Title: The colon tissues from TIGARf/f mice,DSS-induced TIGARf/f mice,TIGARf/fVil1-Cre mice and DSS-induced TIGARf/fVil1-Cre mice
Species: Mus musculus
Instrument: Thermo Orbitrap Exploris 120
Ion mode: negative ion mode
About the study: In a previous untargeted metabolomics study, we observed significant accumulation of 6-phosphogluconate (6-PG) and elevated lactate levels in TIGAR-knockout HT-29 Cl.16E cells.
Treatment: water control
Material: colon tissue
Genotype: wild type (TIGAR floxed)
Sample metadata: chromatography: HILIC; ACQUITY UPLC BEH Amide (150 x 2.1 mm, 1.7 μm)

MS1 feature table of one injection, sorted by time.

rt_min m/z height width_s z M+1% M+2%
4.78 165.837 2.8e5 7 - - -
4.78 178.823 1.6e5 12 - - -
4.78 175.828 3.4e5 12 - - -
4.78 163.840 2.9e5 7 - - -
4.79 214.783 2.6e5 12 - - -
4.79 119.947 4.9e5 2 - - -
4.80 112.986 8.3e5 2 - - -
4.80 218.778 1.2e5 12 - - -
4.81 89.024 3.5e5 5 - - -
4.81 112.923 2.8e5 5 - - -
4.82 170.823 1.4e5 6 - - -
4.82 212.786 1.3e5 13 - - -
4.82 112.986 8.3e5 1 - - -
4.82 116.929 3.3e5 4 - - -
4.82 172.821 1.2e5 7 - - -
4.82 216.925 1.2e5 26 - - -
4.83 216.781 2.3e5 12 - - -
4.83 116.973 2.0e5 6 - - -
4.84 119.947 5.3e5 3 - - -
4.84 170.824 1.4e5 10 - - -
4.85 219.007 1.3e5 26 - - -
4.85 218.922 1.2e5 25 - - -
4.85 217.961 1.5e5 26 - - -
4.85 170.826 1.2e5 3 - - -
4.87 170.843 1.2e5 6 - - -
4.88 192.881 1.2e5 25 - - -
4.90 112.922 2.4e5 1 - - -
4.90 296.008 1.2e5 3 - - -
4.90 116.972 2.0e5 2 - - -
4.90 93.021 2.2e5 6 - - -
4.91 89.024 3.8e5 5 - - -
4.91 116.929 3.2e5 3 - - -
4.91 283.029 1.5e5 25 - - -
4.92 112.986 1.0e6 6 - - -
4.92 189.067 1.3e5 8 - - -
4.93 116.929 3.4e5 1 - - -
4.94 381.009 2.9e5 24 - - -
4.94 116.973 2.1e5 7 - - -
4.95 112.986 9.2e5 1 - - -
4.95 89.024 3.5e5 4 - - -
4.95 120.032 3.4e5 5 - - -
4.95 463.012 1.9e5 23 1 17 -
4.95 242.078 1.8e5 2 - - -
4.96 116.929 3.5e5 4 - - -
4.96 223.020 2.3e5 23 - - -
4.98 112.986 9.6e5 5 - - -
4.98 103.040 6.3e5 2 1 5 -
4.98 93.021 2.0e5 2 - - -
4.99 120.032 3.4e5 3 - - -
4.99 305.023 2.6e5 19 - - -
4.99 387.026 1.3e5 12 - - -
5.00 299.006 6.4e5 25 - - -
5.00 143.991 3.4e5 19 - - -
5.01 243.062 1.3e5 2 - - -
5.02 90.028 8.3e5 1 - - -
5.02 224.888 1.5e5 4 - - -
5.02 172.947 1.5e5 4 - - -
5.02 222.891 1.2e5 4 - - -
5.03 188.912 4.4e5 4 1 10 46
5.03 127.957 1.6e5 4 - - -
5.03 329.017 2.7e5 5 1 12 -
5.03 249.988 1.2e5 4 - - -
5.04 87.009 6.0e5 4 - - -
5.04 146.983 2.8e5 4 - - -
5.04 257.984 2.2e5 4 - - -
5.04 176.843 1.6e5 52 - - -
5.04 114.025 1.2e5 3 - - -
5.04 221.012 5.6e5 2 - - -
5.04 277.024 5.0e5 2 1 9 -
5.04 115.021 3.6e5 3 - - -
5.04 99.926 3.0e5 3 - - -
5.04 155.952 3.0e5 3 - - -
5.04 118.993 2.3e5 8 - - -
5.04 225.958 1.9e5 3 - - -
5.04 307.035 1.6e5 2 - - -
5.04 174.962 1.6e5 3 - - -
5.04 217.011 1.5e5 3 - - -
5.04 210.959 1.4e5 4 - - -
5.04 389.038 1.4e5 3 - - -
5.04 395.054 1.2e5 2 - - -
5.05 71.014 3.4e5 3 - - -
5.05 171.015 2.8e5 4 - - -
5.05 73.030 2.2e5 5 - - -
5.05 204.965 2.0e5 5 - - -
5.05 205.963 1.7e5 5 - - -
5.05 203.087 1.4e5 3 - - -
5.05 103.040 3.6e5 4 - - -
5.05 199.978 2.7e5 3 - - -
5.05 359.027 1.9e5 3 1 19 -
5.06 241.974 1.9e5 3 - - -
5.07 120.032 3.8e5 6 - - -
5.08 110.061 1.2e5 7 - - -
5.09 184.062 1.8e5 7 - - -
5.09 119.035 1.2e5 9 - - -
5.09 154.051 5.4e5 8 1 11 -
5.09 348.104 1.4e5 6 - - -
5.10 218.006 6.6e5 56 - - -
5.10 376.086 5.6e5 7 1 15 -
5.10 168.836 4.2e5 1 - - -
5.10 172.830 3.9e5 1 - - -
